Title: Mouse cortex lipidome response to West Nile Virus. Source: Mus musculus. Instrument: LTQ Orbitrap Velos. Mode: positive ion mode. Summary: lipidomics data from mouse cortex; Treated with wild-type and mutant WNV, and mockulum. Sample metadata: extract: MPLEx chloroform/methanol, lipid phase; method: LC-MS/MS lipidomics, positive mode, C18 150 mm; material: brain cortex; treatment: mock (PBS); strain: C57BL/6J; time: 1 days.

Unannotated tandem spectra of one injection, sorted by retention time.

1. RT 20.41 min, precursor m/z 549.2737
strong (>30%): 184.0728 104.1068
medium (5-30%): 462.2656 185.0766 105.1099 207.9975 342.3057 128.9536 461.2610
weak (<5%): 531.3618 444.2544 341.3076 109.1010 120.9660

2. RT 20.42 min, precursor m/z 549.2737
strong (>30%): 530.3860 531.4337
medium (5-30%): 184.0714 444.2945 462.2846 443.2598 461.2321 207.9751 377.4546
weak (<5%): 505.3238 433.3430 435.5059 264.2376 491.2686 463.7744

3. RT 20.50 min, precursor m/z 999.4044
strong (>30%): 511.1967
medium (5-30%): 455.1995 980.5059 912.6367 981.4933
weak (<5%): 914.6331 911.5929 989.8684 973.5742 770.6055 940.2562 748.5514 771.5468 749.4651

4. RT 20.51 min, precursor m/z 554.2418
strong (>30%): 509.1846
medium (5-30%): 453.1218 321.0281 223.0511 279.1143
weak (<5%): 397.0595 271.2060 474.3589 335.1746

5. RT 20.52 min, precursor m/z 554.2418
strong (>30%): 509.2155
weak (<5%): 536.3961 413.3712 535.3392 494.2303

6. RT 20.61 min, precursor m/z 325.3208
strong (>30%): 253.2167 95.0851 217.1968 123.1170 307.2582 97.1006 268.2469

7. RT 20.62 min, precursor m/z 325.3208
strong (>30%): 307.3275 280.2503 253.1723
medium (5-30%): 217.1459 235.2668 308.0963 271.1677 289.1491 265.1770 237.0746 247.2652 151.0278 267.0183 279.3349 190.1096 213.1268 284.1184 251.1360 266.0990 270.0612 269.1090 133.0934

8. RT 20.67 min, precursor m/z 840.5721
strong (>30%): 655.5869
medium (5-30%): 742.7673 753.6356 822.5247 208.0098
weak (<5%): 781.2937 633.7223 699.6021

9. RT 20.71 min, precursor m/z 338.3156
strong (>30%): 321.2911 282.2173 320.3196 296.3660
medium (5-30%): 293.3476 205.2213 98.1369 195.0977 182.1468 310.3526 292.2188 277.2213 186.1119 336.2321 228.1063 283.2726 252.0866 247.1927 242.0312 127.0605 198.9565 191.8678

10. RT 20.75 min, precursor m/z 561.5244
strong (>30%): 281.1890 282.2105 280.1811
medium (5-30%): 365.2231 543.3970 364.3444 264.0980 246.3119 501.3201 488.3479 503.2888
weak (<5%): 544.3348 197.1172 263.1801 265.2437 429.4485 487.3814 518.5260 473.4581 333.2319 501.9346 421.5173

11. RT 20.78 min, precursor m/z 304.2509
strong (>30%): 287.2805
medium (5-30%): 203.1245 191.0222 215.2352 171.1152 185.0880
weak (<5%): 262.1237

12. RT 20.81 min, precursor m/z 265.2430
strong (>30%): 247.2556
medium (5-30%): 177.1345 166.2056 176.1445 163.1694 189.2234
weak (<5%): 208.0464 162.1690 167.1376 153.1270 193.2288 180.2154 137.0540 191.1136 149.0670 135.0981 173.1024 150.1798 245.1824

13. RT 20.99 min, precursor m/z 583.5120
strong (>30%): 473.1451 442.3226
medium (5-30%): 474.1480 266.9785 219.1738 342.3111 498.2314 142.0263
weak (<5%): 465.2344 175.0600 323.0194 123.0412 201.1023 341.3002 132.0016 491.2699 244.2607 320.0791 224.9108

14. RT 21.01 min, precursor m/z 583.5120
strong (>30%): 473.1609 565.3669 442.3172
medium (5-30%): 266.9425 219.1400 304.1082 443.2659 341.3478 465.3135 566.3627 498.3287 474.1635 509.3018 523.3604 269.1823 441.1966 287.2711 313.3280 444.1860 538.4902 577.5696 502.7711

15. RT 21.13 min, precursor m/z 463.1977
strong (>30%): 257.0332 193.0620 463.1977
medium (5-30%): 163.0515 177.0672 179.0464 161.0359 211.0724 419.2497 197.0568
weak (<5%): 243.0178 165.0670 420.2546 181.0619 431.1739

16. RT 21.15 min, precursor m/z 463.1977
strong (>30%): 256.9635
medium (5-30%): 445.2654 243.0288 407.3698
weak (<5%): 177.0860 402.3335 193.0082 196.9483 179.0458 431.3062 211.1063 446.1356 420.2628 258.0017

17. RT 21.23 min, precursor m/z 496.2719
strong (>30%): 184.0728 104.1068
medium (5-30%): 478.3291
weak (<5%): 313.2725

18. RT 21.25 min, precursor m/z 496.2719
strong (>30%): 478.3438 183.9632
medium (5-30%): 451.4492 104.1400 479.2762 302.2756
weak (<5%): 452.5254 407.2914 414.4757 477.4758 128.1397 411.0492 341.3915 372.3746 440.3671 185.0549 438.2024 436.3316

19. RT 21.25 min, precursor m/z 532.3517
strong (>30%): 375.1709 431.2335
medium (5-30%): 487.2960
weak (<5%): 319.1093 532.3505

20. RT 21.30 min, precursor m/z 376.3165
strong (>30%): 320.1127 321.0293 128.9539
medium (5-30%): 274.9084 97.8861 286.7993 367.7981 209.0627 261.1061

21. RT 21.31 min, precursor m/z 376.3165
strong (>30%): 358.2915 359.2135 313.1575 320.0630 321.0742 318.3126 331.1484
medium (5-30%): 169.1545 152.0876 238.2748 316.1043 341.3031 272.1210 222.1300 230.9553 306.2021 319.1738 285.2108 290.9704 263.2096 232.1252 309.1169

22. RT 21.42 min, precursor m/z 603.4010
strong (>30%): 545.4028
medium (5-30%): 559.1858 585.7758 483.5731 365.2172 265.2402 519.3091 540.4703 319.2788 467.2245 247.2118 569.4861 584.3178 377.3605 489.4442 460.4972 250.1593 291.2549 462.3045 454.4358 532.0708 482.2859

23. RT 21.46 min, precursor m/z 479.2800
strong (>30%): 128.8554 461.4101 419.3194 462.3303 421.3915 273.0182 213.0009 373.2147 392.1714 423.0792
medium (5-30%): 434.2512 463.9738 366.2093 447.9630 424.2659 348.1910 369.2365 446.7729 389.4100 172.1758 141.1592 444.3394

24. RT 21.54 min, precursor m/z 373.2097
strong (>30%): 357.0460 355.2455
medium (5-30%): 187.0804 301.0874 227.1964 253.2803 337.2236 291.1898 163.1140 331.0620 313.2006 197.2512 255.1976 263.2519 265.2682 247.1123
weak (<5%): 241.0576 339.2783 328.2966 251.2015 229.2489 345.3477

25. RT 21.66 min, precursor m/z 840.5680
strong (>30%): 655.5992
medium (5-30%): 822.6348 633.6725 753.7164 208.0121 742.6481 755.3716 782.6868
weak (<5%): 699.6128 823.6226 656.4386 335.6820 780.0338 797.5043 582.4053 341.2802

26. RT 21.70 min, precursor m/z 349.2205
strong (>30%): 332.2008 266.1915 208.0671
medium (5-30%): 331.2763 170.0385
weak (<5%): 333.3454 207.2100 265.1641 144.1429 209.0551

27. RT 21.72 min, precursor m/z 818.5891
strong (>30%): 633.6392 800.4390
medium (5-30%): 759.0692 677.2297 539.9229 731.6099 526.3906 775.6458 788.3270 516.4548 801.5649 720.7373 590.6746 782.7094 774.3765 599.7783
weak (<5%): 721.5146 677.8779 610.1503 380.1356 668.3350 727.6901

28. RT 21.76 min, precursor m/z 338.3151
strong (>30%): 321.2689 293.3617
medium (5-30%): 227.9630 320.3405 251.2051 303.3175 281.2657 135.1003 275.2427 213.1459 332.3554 279.1779 302.3504 169.0065 194.0439 277.1523 98.0788 292.1747 200.1689 264.1082 245.1842 164.2128

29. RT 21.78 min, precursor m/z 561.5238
strong (>30%): 281.2231 282.2730 280.2271
medium (5-30%): 544.3881 543.4174 264.3059 503.3460
weak (<5%): 246.1884 525.3318 526.3405 517.5038 263.2908 473.3953 488.3341 265.2468 166.1876 505.4925 447.0624 425.4400 462.4257 363.3198 549.7639

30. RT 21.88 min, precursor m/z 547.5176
strong (>30%): 488.2876 280.2862 530.1467
medium (5-30%): 487.3771 461.2348 268.2411 443.3665 489.3284 502.3158 341.3120 263.2351 460.4068 208.0316 417.3546 485.6727
weak (<5%): 411.3489 406.3233 505.2947 503.4126 445.3698 163.1057 345.1554

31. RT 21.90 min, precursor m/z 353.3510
strong (>30%): 335.3841 281.1970 263.2443 336.3665
medium (5-30%): 297.2500 137.1136 293.3293 318.2709 83.0420 299.3751
weak (<5%): 209.2126 307.3212 153.1136 290.3416 177.0590 281.9389 295.2861 235.2571 167.1190 279.1691 294.2269 261.2128

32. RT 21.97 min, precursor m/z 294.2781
strong (>30%): 263.2054 245.2384 277.1664
medium (5-30%): 276.2054 198.2144 156.0927 212.1715 170.1526 184.1767 224.2125 128.1118 142.1153 221.2648 238.3005 196.0306 259.2817 210.1811 182.2257 168.1810 189.1330 231.1971 179.1621

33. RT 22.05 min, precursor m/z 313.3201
strong (>30%): 295.1875 239.2106 205.1140 257.3198 201.1430
medium (5-30%): 183.1277 111.0230 253.2301 281.2406 109.0863 128.9767 241.1263 138.0974 296.3449 247.1027 277.3373 268.2883 221.1846 255.1805
weak (<5%): 165.1455 73.1063 285.3133

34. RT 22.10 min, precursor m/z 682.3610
strong (>30%): 581.2416 637.3043 582.2462
medium (5-30%): 525.1801 638.3085 526.1835
weak (<5%): 393.0855

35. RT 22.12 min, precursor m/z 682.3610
strong (>30%): 637.3245
medium (5-30%): 637.9396
weak (<5%): 356.3323 541.2390 457.4678

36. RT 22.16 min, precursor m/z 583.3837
strong (>30%): 219.1743 526.1837 527.1865 394.0894
medium (5-30%): 393.0861 337.0237 470.1212 338.0271 525.1805 395.0916 471.1234 469.1175 339.0284 239.0468 147.1168
weak (<5%): 240.0503 148.1202 163.1118 296.1128 528.1878 295.1094

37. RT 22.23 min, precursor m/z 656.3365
strong (>30%): 639.3669
medium (5-30%): 515.4424 341.2203 334.0199 609.6749 624.5609 638.4659 611.3367 637.4774 371.1361 171.0136
weak (<5%): 353.2612 144.9075 341.9368 425.3941 640.8785 354.2165 271.3255 489.4268 613.4601 597.4548 378.2868

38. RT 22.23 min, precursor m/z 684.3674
strong (>30%): 583.2479 639.3089 582.2429
medium (5-30%): 527.1843 581.2327 525.1630 359.0276 638.3058
weak (<5%): 106.8776 470.1100 393.0858 669.9273 149.0648 404.9716 283.2362 441.0467 100.1364 287.7702 153.1910 150.9171 159.1662 126.1333

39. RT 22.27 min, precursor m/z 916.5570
strong (>30%): 581.2409
medium (5-30%): 637.3033 525.1801
weak (<5%): 393.0860 526.1697 337.0176

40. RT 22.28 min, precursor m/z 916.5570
strong (>30%): 637.4630
medium (5-30%): 898.6536 916.5476
weak (<5%): 522.5443 856.4104 527.1798 731.6499

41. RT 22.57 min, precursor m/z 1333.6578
strong (>30%): 1246.0184 696.4562 1279.0458 1317.8370 697.3223 1251.8151 1315.8914 1321.1536
medium (5-30%): 1276.2385 1301.9938 659.6049 761.5713 1270.4902 1304.4882

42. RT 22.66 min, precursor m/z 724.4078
strong (>30%): 625.4636 694.4014 707.0634 695.5947 601.7020 626.6234 706.4595 705.4058 605.8640
medium (5-30%): 680.6316 692.8844 526.3705 453.2838 627.8850 437.0849 369.2795 429.3583 496.0560 599.7291 539.4097 485.2794 698.6234

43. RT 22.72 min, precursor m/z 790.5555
strong (>30%): 605.6447
medium (5-30%): 772.5464 649.6591 747.5369 773.6818
weak (<5%): 184.0845 705.0055 636.8219 754.4609 732.4203 633.3228 685.5764 647.6241 688.5470 730.0848 503.5187

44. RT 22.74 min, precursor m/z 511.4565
strong (>30%): 230.1394
medium (5-30%): 493.3435 435.4872 494.3941 227.0753
weak (<5%): 284.0870 431.5012 430.5160 340.3535 201.1517 341.1024 366.2931 285.2638 317.0146

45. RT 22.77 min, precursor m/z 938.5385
strong (>30%): 879.6644 659.4415 920.3159 753.6761 853.4590 837.5642 851.5724 895.4697 732.5316 880.7517 718.6318 611.3517 916.8788 634.2379 736.2319 875.4908 755.5574 844.8474 818.7180
medium (5-30%): 612.3692 921.1320 850.6196

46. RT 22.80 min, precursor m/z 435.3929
strong (>30%): 171.1010 418.4116 154.0720
medium (5-30%): 417.4129
weak (<5%): 322.9220 400.3744

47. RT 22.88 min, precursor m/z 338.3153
strong (>30%): 321.3085 303.1720
medium (5-30%): 278.1694 128.0324 181.1518 217.9420 304.8038 249.2664 155.0435 280.3071 234.1807 163.0815 233.2527 296.2034 293.3046 279.2030 219.1754 292.3561 322.3634 226.2440 149.0216
weak (<5%): 135.0872

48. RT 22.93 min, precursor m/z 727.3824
strong (>30%): 669.3297 613.2669 369.1813
medium (5-30%): 557.2057 184.0730 219.1729 727.3737 313.1157 501.1356 487.2741
weak (<5%): 283.1080 606.5493 489.2816 378.9779 364.9229 120.9674 409.1342 255.7928 544.3552 94.0207

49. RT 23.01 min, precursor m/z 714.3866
strong (>30%): 669.3312 613.2686 369.1821 557.2060
medium (5-30%): 313.1198
weak (<5%): 283.1095 181.0258 245.0934 339.1717 283.2627

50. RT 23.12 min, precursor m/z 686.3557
strong (>30%): 668.5754 667.6225 630.5032 428.9960 403.3916 548.4564 550.1866 624.4046 583.4452 358.3278
medium (5-30%): 475.5066 327.0971 300.2115 669.6035 594.4699 235.0850 615.3087 496.4990 655.4426 627.6056 463.4084 546.3176

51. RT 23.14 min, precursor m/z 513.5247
strong (>30%): 257.2417 258.2398 256.2637

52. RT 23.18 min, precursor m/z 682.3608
strong (>30%): 637.4656 623.5262
medium (5-30%): 439.4533 212.2096 594.3819 320.2775 663.5668 602.1793 646.4076 541.7575 546.3456 536.5204 314.3470 236.1951 561.5853 459.3853 499.7069 509.2870 427.0989 639.5410 595.4694 449.5520

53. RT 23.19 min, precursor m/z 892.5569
strong (>30%): 581.2411 637.2982 256.2628 184.0729 257.2664
medium (5-30%): 636.2932 525.1782 709.4627 833.4385
weak (<5%): 643.5848 655.9752 227.0674 368.0576 887.7643 464.7182 106.9925 461.7419

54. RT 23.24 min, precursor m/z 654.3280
strong (>30%): 369.3091 527.1368 515.3020 622.3959 374.3038 244.2381 405.4298
medium (5-30%): 395.4107 567.2531 370.1633 635.7838 398.3127 341.3309 294.3020 509.4593 312.8773 295.3036 208.1043 465.3929 556.4597 610.0709 272.0738

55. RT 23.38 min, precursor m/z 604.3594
strong (>30%): 463.3506
medium (5-30%): 265.2458
weak (<5%): 529.6003

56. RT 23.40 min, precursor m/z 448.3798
strong (>30%): 403.2554 412.4957 430.4607 365.4171
medium (5-30%): 366.1258 393.2658 316.1308 294.3135 381.1996 376.2788 265.0715 432.3378 387.1285 196.9442 395.3737 98.8961 181.0189 183.0394 269.2116 390.4298
weak (<5%): 107.8899 142.0523

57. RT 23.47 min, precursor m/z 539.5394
strong (>30%): 522.2888 521.4637 506.1601 282.2085
medium (5-30%): 284.2476 247.1714 479.2401 283.1973 467.3975 481.4357 195.0781 494.2843 410.4758 256.2396 471.4021 476.6954
weak (<5%): 364.4054 409.4022 468.3580 379.2532 199.1627 451.3838

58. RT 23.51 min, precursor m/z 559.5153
strong (>30%): 541.4548 461.3617 542.3598
medium (5-30%): 514.4203 418.4115 304.2448 496.3975 280.3174 550.3970 365.2766 422.9215 416.2029 503.4021 417.4209 501.2415 499.3927 523.4451 275.3260 438.4687 479.3712 477.3797 500.4588

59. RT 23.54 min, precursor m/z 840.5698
strong (>30%): 207.9976 184.0727 797.4131 717.4478
medium (5-30%): 655.5645 633.5796 221.1091 120.9654 513.1462 341.3057 359.1403 700.8280 203.1776 809.4514 741.4348 117.0909 685.5637 301.0460 360.1944
weak (<5%): 192.1059 480.3340 137.1224

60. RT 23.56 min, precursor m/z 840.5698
strong (>30%): 655.5822 797.4873
medium (5-30%): 822.5593 742.6002 717.6356 753.5765 633.6326 781.3573 808.9996 656.3520 207.9536 779.5193
weak (<5%): 720.5752 718.4962 637.5877 221.0985 798.3518 605.0311 261.7188 795.5228 706.8228 714.4368

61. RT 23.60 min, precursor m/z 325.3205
strong (>30%): 273.1342 109.1013 291.1463 307.2606 137.1318 275.1485 265.2420 233.1592 106.8809 148.9460

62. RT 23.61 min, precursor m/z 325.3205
strong (>30%): 307.2546 257.2025
medium (5-30%): 243.1252 289.3105 280.2351 265.1292 253.2521 279.2251 269.1772 308.2329 219.0570 213.1164 267.0754 233.1782 241.2837 207.1862 297.3086 165.0308
weak (<5%): 121.1216 209.1062 163.0303 259.0086

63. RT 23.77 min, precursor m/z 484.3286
strong (>30%): 343.3105
medium (5-30%): 341.3040 342.3071
weak (<5%): 312.3151 310.3090 95.0852 466.2364 360.3780 155.0099 268.8439 317.9586 461.2299 391.6781
